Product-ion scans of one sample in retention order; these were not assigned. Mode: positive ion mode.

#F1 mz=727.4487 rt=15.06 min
top (>50%): 727.448. mid (5-20%): 117.080 / 141.156 / 177.093 / 250.162 / 255.142 / 257.174 / 646.408 / 663.395 / 711.422.

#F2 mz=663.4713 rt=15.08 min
top (>50%): 661.493. high (20-50%): 663.475. mid (5-20%): 199.211 / 279.210 / 595.458 / 621.443 / 626.865 / 635.951 / 638.785 / 660.974.

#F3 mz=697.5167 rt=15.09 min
top (>50%): 697.518. mid (5-20%): 191.133 / 199.208 / 235.185 / 343.222 / 622.438 / 662.966 / 673.807 / 693.868 / 695.624.

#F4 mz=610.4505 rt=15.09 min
top (>50%): 117.095 / 177.127 / 202.130 / 235.165 / 317.194 / 351.234 / 441.208 / 457.230 / 574.927 / 608.767.

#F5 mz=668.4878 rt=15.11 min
top (>50%): 668.487. mid (5-20%): 117.091 / 141.165 / 188.106 / 221.172 / 409.270 / 513.378 / 514.973 / 580.719 / 639.730.

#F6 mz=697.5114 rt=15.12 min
top (>50%): 697.513. mid (5-20%): 235.801 / 264.212 / 271.208 / 338.748 / 567.407 / 627.501 / 654.435 / 672.804 / 673.807.

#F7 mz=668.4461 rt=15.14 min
top (>50%): 668.449. mid (5-20%): 133.077 / 143.140 / 264.198 / 305.155 / 387.215 / 628.748 / 643.737 / 644.081 / 666.514.

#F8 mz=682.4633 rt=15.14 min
top (>50%): 682.467. mid (5-20%): 141.159 / 311.210 / 418.229 / 526.339 / 647.932 / 663.763 / 679.102 / 679.477 / 680.442.

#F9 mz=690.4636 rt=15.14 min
top (>50%): 688.097 / 690.462. high (20-50%): 687.774 / 688.435. mid (5-20%): 643.754 / 653.428 / 654.437 / 667.423 / 687.443 / 688.760.

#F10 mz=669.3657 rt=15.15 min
top (>50%): 669.367. high (20-50%): 667.341 / 667.697. mid (5-20%): 117.073 / 277.152 / 317.141 / 342.227 / 586.295 / 633.868 / 667.002.

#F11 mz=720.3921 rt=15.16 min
top (>50%): 720.392. high (20-50%): 653.871. mid (5-20%): 141.119 / 174.073 / 242.149 / 653.327 / 698.085 / 716.816 / 717.369 / 718.030.

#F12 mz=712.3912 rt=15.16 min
top (>50%): 712.394. mid (5-20%): 166.069 / 373.162 / 544.796 / 647.948 / 668.359 / 675.896 / 682.364 / 687.377 / 710.352.

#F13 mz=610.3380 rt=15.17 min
top (>50%): 610.341. mid (5-20%): 117.075 / 157.081 / 205.115 / 336.132 / 401.442 / 457.349 / 475.047 / 510.264 / 515.193.

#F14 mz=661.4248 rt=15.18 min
top (>50%): 661.422. mid (5-20%): 235.172 / 387.205 / 657.739 / 658.078 / 658.402 / 658.730 / 659.063 / 659.398 / 659.728.

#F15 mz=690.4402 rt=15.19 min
top (>50%): 690.444. mid (5-20%): 177.098 / 380.738 / 654.440 / 654.915 / 686.761 / 687.417 / 687.751 / 688.081 / 688.414.

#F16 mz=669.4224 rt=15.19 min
top (>50%): 669.420. high (20-50%): 667.404. mid (5-20%): 301.205 / 315.839 / 319.154 / 405.773 / 497.792 / 632.897 / 667.361 / 667.743.

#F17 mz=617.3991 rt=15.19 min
top (>50%): 617.402. high (20-50%): 614.714. mid (5-20%): 331.938 / 453.264 / 557.978 / 575.885 / 614.381 / 615.039 / 615.375 / 615.711.

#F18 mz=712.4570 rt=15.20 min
top (>50%): 712.457. high (20-50%): 676.431. mid (5-20%): 151.072 / 228.162 / 272.193 / 314.237 / 530.705 / 614.373 / 692.098 / 692.417.

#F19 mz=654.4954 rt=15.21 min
top (>50%): 654.495. mid (5-20%): 243.189 / 257.263 / 315.212 / 444.323 / 588.944 / 621.450 / 633.456 / 652.500 / 652.807.

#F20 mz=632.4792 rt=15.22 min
top (>50%): 632.483. high (20-50%): 629.470. mid (5-20%): 158.969 / 177.122 / 214.166 / 431.278 / 610.779 / 629.124 / 629.789 / 630.124.

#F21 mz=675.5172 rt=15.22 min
top (>50%): 675.517. high (20-50%): 672.823 / 673.488. mid (5-20%): 429.828 / 668.589 / 672.177 / 672.497 / 672.592 / 673.155 / 673.821.

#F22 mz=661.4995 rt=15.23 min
top (>50%): 661.501. high (20-50%): 658.804. mid (5-20%): 141.171 / 596.441 / 600.107 / 624.483 / 658.145 / 658.481 / 659.137 / 659.475.

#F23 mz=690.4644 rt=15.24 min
top (>50%): 690.466. high (20-50%): 624.431 / 687.447 / 688.436. mid (5-20%): 199.196 / 668.425 / 686.780 / 687.774 / 688.111 / 688.770.

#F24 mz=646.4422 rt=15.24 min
top (>50%): 646.443. high (20-50%): 643.420 / 643.755 / 644.080 / 644.411. mid (5-20%): 199.194 / 199.217 / 279.197 / 643.818 / 644.720.

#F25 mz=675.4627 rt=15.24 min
top (>50%): 675.463. high (20-50%): 673.098 / 673.433. mid (5-20%): 453.362 / 672.110 / 672.123 / 672.437 / 672.778 / 673.512 / 673.759.

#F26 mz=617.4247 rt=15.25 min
top (>50%): 617.422. high (20-50%): 614.722. mid (5-20%): 63.063 / 133.084 / 158.956 / 614.058 / 614.382 / 615.061 / 615.168 / 615.447.

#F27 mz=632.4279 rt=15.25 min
top (>50%): 632.430. high (20-50%): 629.416. mid (5-20%): 158.957 / 171.161 / 199.085 / 235.171 / 257.239 / 629.729 / 630.403 / 630.920.

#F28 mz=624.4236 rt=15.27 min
top (>50%): 622.009 / 624.427. mid (5-20%): 199.196 / 325.215 / 331.947 / 477.973 / 539.984 / 622.100. low (<5%): 557.998 / 621.394.

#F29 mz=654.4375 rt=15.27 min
top (>50%): 654.441. mid (5-20%): 94.066 / 141.081 / 305.145 / 343.197 / 436.219 / 490.286 / 618.405 / 652.076 / 652.752.

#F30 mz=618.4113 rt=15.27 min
top (>50%): 618.412. high (20-50%): 539.993. mid (5-20%): 233.165 / 239.140 / 393.966 / 475.974 / 477.972 / 557.993 / 581.915 / 615.386.

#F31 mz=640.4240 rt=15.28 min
top (>50%): 640.426. high (20-50%): 638.085 / 638.748. mid (5-20%): 190.114 / 534.318 / 559.422 / 584.070 / 603.419 / 619.078 / 638.421.

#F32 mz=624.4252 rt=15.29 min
top (>50%): 622.008 / 624.425. mid (5-20%): 228.163 / 243.165 / 289.930 / 393.953 / 477.969 / 539.990 / 557.999 / 621.400.

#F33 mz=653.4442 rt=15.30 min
top (>50%): 653.445. mid (5-20%): 387.215 / 579.864 / 621.397 / 628.737 / 629.720. low (<5%): 131.100 / 389.238 / 627.721 / 651.074.

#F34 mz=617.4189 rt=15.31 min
top (>50%): 617.420. high (20-50%): 615.058. mid (5-20%): 331.198 / 343.205 / 345.240 / 559.473 / 598.220 / 614.399 / 614.721 / 615.390.

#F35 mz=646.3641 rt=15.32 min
top (>50%): 646.362. high (20-50%): 643.336 / 643.670 / 643.998 / 644.327 / 644.662. mid (5-20%): 300.182 / 610.336 / 623.671 / 625.315.

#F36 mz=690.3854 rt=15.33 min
top (>50%): 690.384. mid (5-20%): 117.074 / 668.708 / 674.550 / 687.033 / 687.371 / 687.703 / 688.023 / 688.351 / 688.677.

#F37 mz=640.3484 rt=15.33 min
top (>50%): 638.666 / 640.347. high (20-50%): 331.155 / 637.996 / 638.329. mid (5-20%): 427.149 / 565.249 / 615.305 / 638.367 / 638.822.

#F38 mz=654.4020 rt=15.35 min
top (>50%): 654.402. high (20-50%): 652.722. mid (5-20%): 141.147 / 374.737 / 574.351 / 623.234 / 624.388 / 626.871 / 635.015 / 652.352.

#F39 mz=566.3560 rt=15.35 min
top (>50%): 566.358. mid (5-20%): 158.947 / 246.954 / 324.205 / 365.199 / 397.676 / 531.339 / 563.318 / 564.340 / 564.570.

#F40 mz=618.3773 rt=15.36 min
top (>50%): 618.378. high (20-50%): 539.959 / 557.968 / 615.352. mid (5-20%): 257.220 / 393.942 / 415.955 / 455.944 / 477.940 / 615.033.

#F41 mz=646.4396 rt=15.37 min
top (>50%): 646.445. high (20-50%): 643.745. mid (5-20%): 199.146 / 369.241 / 610.914 / 643.087 / 643.414 / 644.079 / 644.409 / 644.728.

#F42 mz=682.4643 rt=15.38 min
top (>50%): 682.465. mid (5-20%): 199.199 / 257.234 / 647.426 / 649.391 / 658.679 / 659.067 / 677.560 / 678.782 / 679.433.

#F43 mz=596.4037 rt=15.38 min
top (>50%): 596.401. mid (5-20%): 103.073 / 133.078 / 141.159 / 147.101 / 374.308 / 405.058 / 561.009 / 572.023 / 594.715.

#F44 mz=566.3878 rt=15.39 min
top (>50%): 566.386. mid (5-20%): 158.959 / 175.042 / 245.966 / 252.228 / 266.975 / 359.230 / 561.998 / 563.360 / 564.356.

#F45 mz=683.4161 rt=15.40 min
top (>50%): 683.416. mid (5-20%): 141.147 / 199.085 / 257.103 / 275.831 / 457.271 / 658.385 / 659.039 / 680.394 / 681.138.

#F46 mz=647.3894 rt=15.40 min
top (>50%): 647.393. mid (5-20%): 364.132 / 602.658 / 644.035 / 644.363 / 644.698 / 645.025 / 645.032 / 645.351 / 645.451.

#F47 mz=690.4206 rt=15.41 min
top (>50%): 690.417. high (20-50%): 686.736 / 687.394 / 688.393 / 688.724. mid (5-20%): 230.204 / 257.222 / 345.259 / 389.214 / 687.723.

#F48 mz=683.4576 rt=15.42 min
top (>50%): 683.460. mid (5-20%): 135.102 / 173.090 / 199.200 / 200.100 / 227.170 / 588.402 / 639.566 / 647.408 / 658.742.

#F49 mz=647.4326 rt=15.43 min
top (>50%): 647.433. mid (5-20%): 199.197 / 411.314 / 450.288 / 625.058 / 625.384 / 641.331 / 644.072 / 644.741 / 645.408.

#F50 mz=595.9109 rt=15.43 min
top (>50%): 595.908. mid (5-20%): 158.961 / 176.137 / 357.120 / 405.169 / 464.303 / 568.491 / 576.471 / 581.978 / 594.381.

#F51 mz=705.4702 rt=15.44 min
top (>50%): 705.472. mid (5-20%): 207.140 / 381.763 / 431.232 / 564.356 / 634.378 / 682.434 / 682.752 / 701.797 / 703.120.

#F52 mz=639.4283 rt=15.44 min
top (>50%): 639.429. mid (5-20%): 117.086 / 141.167 / 497.367 / 505.303 / 553.992 / 558.013 / 603.395 / 637.370 / 637.507.

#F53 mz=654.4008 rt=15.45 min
top (>50%): 654.402. mid (5-20%): 111.107 / 177.094 / 574.835 / 618.377 / 634.366 / 634.716 / 635.057 / 652.367 / 652.724.

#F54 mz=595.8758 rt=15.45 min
top (>50%): 595.875. mid (5-20%): 133.073 / 258.077 / 406.820 / 459.286 / 487.273 / 549.304 / 562.318 / 575.469 / 593.303.

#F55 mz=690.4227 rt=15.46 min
top (>50%): 690.423. high (20-50%): 688.063. mid (5-20%): 141.148 / 177.095 / 264.178 / 647.403 / 687.415 / 687.742 / 688.409 / 688.736.

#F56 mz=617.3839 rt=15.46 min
top (>50%): 617.386. high (20-50%): 614.687. mid (5-20%): 117.080 / 287.124 / 343.192 / 581.871 / 614.016 / 614.356 / 615.024 / 615.342.

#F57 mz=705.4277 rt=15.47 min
top (>50%): 705.431. mid (5-20%): 141.152 / 147.087 / 199.131 / 255.748 / 542.404 / 702.085 / 702.407 / 702.734 / 703.385.

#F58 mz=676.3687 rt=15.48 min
top (>50%): 676.370. high (20-50%): 673.013 / 674.017. mid (5-20%): 243.194 / 610.366 / 649.558 / 672.674 / 673.677 / 674.354 / 674.672.

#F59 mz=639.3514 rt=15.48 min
top (>50%): 639.350. mid (5-20%): 125.116 / 265.154 / 316.184 / 343.151 / 463.568 / 517.560 / 629.353 / 636.451 / 637.512.

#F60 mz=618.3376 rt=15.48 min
top (>50%): 539.920 / 618.342. high (20-50%): 141.141 / 331.896 / 351.906 / 455.916 / 458.243 / 475.925 / 557.932. mid (5-20%): 103.064.

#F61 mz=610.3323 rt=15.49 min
top (>50%): 610.333. high (20-50%): 608.655. mid (5-20%): 174.978 / 177.093 / 185.157 / 242.144 / 497.838 / 586.618 / 594.962 / 600.063.

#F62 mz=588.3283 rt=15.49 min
top (>50%): 588.329. mid (5-20%): 171.142 / 251.137 / 330.201 / 473.251 / 524.370 / 578.774 / 584.968 / 585.645 / 586.438.

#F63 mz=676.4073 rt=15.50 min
top (>50%): 676.409. mid (5-20%): 117.080 / 158.945 / 235.155 / 630.010 / 653.059 / 672.711 / 673.388 / 674.064 / 674.823.

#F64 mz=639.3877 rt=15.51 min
top (>50%): 639.390. mid (5-20%): 235.158 / 307.220 / 317.176 / 487.280 / 487.329 / 510.319 / 574.351 / 620.715 / 637.838.

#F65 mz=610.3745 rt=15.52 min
top (>50%): 610.373. mid (5-20%): 177.101 / 345.182 / 352.189 / 361.191 / 487.289 / 563.321 / 578.809 / 585.350 / 604.094.

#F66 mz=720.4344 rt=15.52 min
top (>50%): 720.430. mid (5-20%): 134.078 / 277.147 / 546.320 / 557.311 / 663.051 / 673.363 / 697.052 / 697.398 / 715.785.

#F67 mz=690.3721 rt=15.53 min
top (>50%): 690.373. high (20-50%): 688.354. mid (5-20%): 505.215 / 654.858 / 686.691 / 687.015 / 687.358 / 687.691 / 688.005 / 688.672.

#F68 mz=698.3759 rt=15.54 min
top (>50%): 698.372. high (20-50%): 696.684. mid (5-20%): 141.145 / 238.783 / 257.143 / 348.683 / 439.172 / 643.317 / 672.366 / 696.363.

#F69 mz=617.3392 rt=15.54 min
top (>50%): 617.340. high (20-50%): 615.312. mid (5-20%): 213.131 / 227.236 / 250.144 / 264.151 / 301.115 / 614.324 / 614.981 / 615.676.

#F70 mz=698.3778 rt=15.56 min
top (>50%): 698.378. high (20-50%): 696.698. mid (5-20%): 133.063 / 141.142 / 199.172 / 221.131 / 264.159 / 288.224 / 678.381 / 696.380.

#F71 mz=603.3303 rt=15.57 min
top (>50%): 603.328. mid (5-20%): 182.157 / 205.995 / 377.081 / 563.314 / 600.302 / 600.646 / 600.730 / 601.302 / 601.375.

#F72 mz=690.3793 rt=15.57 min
top (>50%): 690.379. high (20-50%): 687.697. mid (5-20%): 141.140 / 653.372 / 654.374 / 668.019 / 668.667 / 687.347 / 688.013 / 688.354.

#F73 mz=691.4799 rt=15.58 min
top (>50%): 691.480. mid (5-20%): 447.288 / 624.949 / 654.975 / 687.380 / 688.119 / 688.471 / 688.773 / 688.809 / 689.473.

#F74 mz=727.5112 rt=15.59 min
top (>50%): 727.505. mid (5-20%): 157.104 / 287.250 / 539.212 / 598.911 / 659.419 / 683.799 / 688.157 / 720.824 / 725.826.

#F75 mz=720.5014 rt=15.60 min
top (>50%): 720.500. mid (5-20%): 362.773 / 403.224 / 642.797 / 667.935 / 679.124 / 694.141 / 701.803 / 717.479 / 718.138.

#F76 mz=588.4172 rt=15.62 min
top (>50%): 588.414. high (20-50%): 586.047. mid (5-20%): 195.121 / 371.225 / 395.397 / 419.135 / 585.062 / 585.369 / 585.482 / 586.707.

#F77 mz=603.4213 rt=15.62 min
top (>50%): 603.422. high (20-50%): 600.064. mid (5-20%): 141.160 / 433.238 / 566.391 / 600.394 / 600.734 / 601.049 / 601.429 / 601.464.

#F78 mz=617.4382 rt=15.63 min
top (>50%): 617.437. high (20-50%): 614.082 / 614.749 / 615.413 / 615.734. mid (5-20%): 161.120 / 177.107 / 539.998 / 581.406 / 615.082.

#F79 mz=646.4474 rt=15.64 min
top (>50%): 646.444. high (20-50%): 643.760. mid (5-20%): 257.239 / 294.200 / 624.761 / 643.093 / 643.424 / 644.084 / 644.409 / 644.745.

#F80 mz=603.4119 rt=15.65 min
top (>50%): 603.411. mid (5-20%): 144.080 / 162.050 / 560.563 / 589.391 / 599.741 / 599.911 / 600.701 / 601.300 / 601.367.

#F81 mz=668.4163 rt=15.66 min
top (>50%): 668.419. mid (5-20%): 166.073 / 195.095 / 213.141 / 503.301 / 603.366 / 625.080 / 643.356 / 664.710 / 666.359.

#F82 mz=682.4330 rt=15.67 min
top (>50%): 682.432. mid (5-20%): 243.216 / 272.180 / 317.168 / 440.259 / 516.813 / 647.418 / 658.049 / 659.054 / 663.063.

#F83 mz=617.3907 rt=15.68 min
top (>50%): 617.389. mid (5-20%): 351.930 / 581.364 / 603.176 / 614.026 / 614.686 / 614.761 / 615.355 / 615.433 / 615.693.

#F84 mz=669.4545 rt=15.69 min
top (>50%): 669.451. high (20-50%): 667.440. mid (5-20%): 141.157 / 175.127 / 515.331 / 622.441 / 666.772 / 667.145 / 667.380 / 667.774.

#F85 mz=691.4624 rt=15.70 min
top (>50%): 691.465. high (20-50%): 688.444. mid (5-20%): 104.033 / 371.743 / 584.365 / 624.928 / 638.085 / 668.480 / 688.101 / 689.114.

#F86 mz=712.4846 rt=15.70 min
top (>50%): 712.481. mid (5-20%): 117.088 / 141.162 / 351.723 / 610.370 / 637.377 / 645.260 / 668.104 / 676.443 / 693.100.

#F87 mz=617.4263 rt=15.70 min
top (>50%): 617.427. high (20-50%): 614.421 / 614.735 / 615.406 / 615.724. mid (5-20%): 202.121 / 539.998 / 582.391 / 614.430 / 615.064.

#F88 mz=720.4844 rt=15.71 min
top (>50%): 720.484. mid (5-20%): 381.266 / 574.689 / 652.750 / 653.105 / 674.409 / 678.445 / 716.805 / 717.135 / 717.462.

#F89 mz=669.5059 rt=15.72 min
top (>50%): 669.505. high (20-50%): 667.491. mid (5-20%): 157.126 / 161.125 / 213.176 / 221.176 / 243.193 / 264.210 / 667.449 / 667.824.

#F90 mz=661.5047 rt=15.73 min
top (>50%): 661.507. mid (5-20%): 115.086 / 117.119 / 141.172 / 177.120 / 657.804 / 658.493 / 658.815 / 659.146 / 659.466.

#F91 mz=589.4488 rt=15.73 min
top (>50%): 589.442. high (20-50%): 135.109 / 142.175 / 195.132 / 205.161 / 303.256 / 325.263 / 501.366 / 586.414 / 587.451.

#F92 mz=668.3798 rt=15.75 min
top (>50%): 668.382. mid (5-20%): 133.068 / 141.142 / 177.099 / 201.102 / 343.171 / 604.984 / 624.681 / 624.872 / 662.259.

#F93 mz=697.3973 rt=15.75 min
top (>50%): 697.399. mid (5-20%): 188.075 / 258.159 / 490.236 / 567.513 / 653.733 / 673.089 / 694.010 / 695.368 / 695.724.

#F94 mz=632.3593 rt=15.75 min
top (>50%): 632.360. high (20-50%): 629.428 / 629.663 / 629.990. mid (5-20%): 179.118 / 229.186 / 265.158 / 610.660 / 627.234 / 630.838.

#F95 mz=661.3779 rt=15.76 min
top (>50%): 661.376. high (20-50%): 658.676. mid (5-20%): 199.181 / 596.323 / 624.369 / 638.686 / 657.698 / 658.034 / 659.014 / 659.343.

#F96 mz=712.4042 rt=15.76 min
top (>50%): 712.408. mid (5-20%): 117.075 / 177.088 / 438.731 / 675.397 / 676.383 / 676.890 / 688.689 / 692.034 / 710.055.

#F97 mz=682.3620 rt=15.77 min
top (>50%): 682.360. mid (5-20%): 173.071 / 213.063 / 215.101 / 228.124 / 344.151 / 477.184 / 479.240 / 657.979 / 680.331.

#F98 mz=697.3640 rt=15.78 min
top (>50%): 697.361. high (20-50%): 662.837. mid (5-20%): 235.137 / 561.258 / 640.310 / 661.339 / 661.855 / 662.348 / 691.014 / 694.328.

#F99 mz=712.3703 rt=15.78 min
top (>50%): 712.366. mid (5-20%): 117.069 / 137.112 / 141.141 / 235.109 / 265.136 / 645.290 / 648.323 / 667.985 / 692.661.

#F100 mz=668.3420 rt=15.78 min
top (>50%): 668.346. mid (5-20%): 164.063 / 286.154 / 624.625 / 627.321 / 647.160 / 648.313 / 648.978 / 652.786 / 656.471.

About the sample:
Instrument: maXis
Method: aqueous extract, maXis
Run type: blank
Study: Human dataset
Accession: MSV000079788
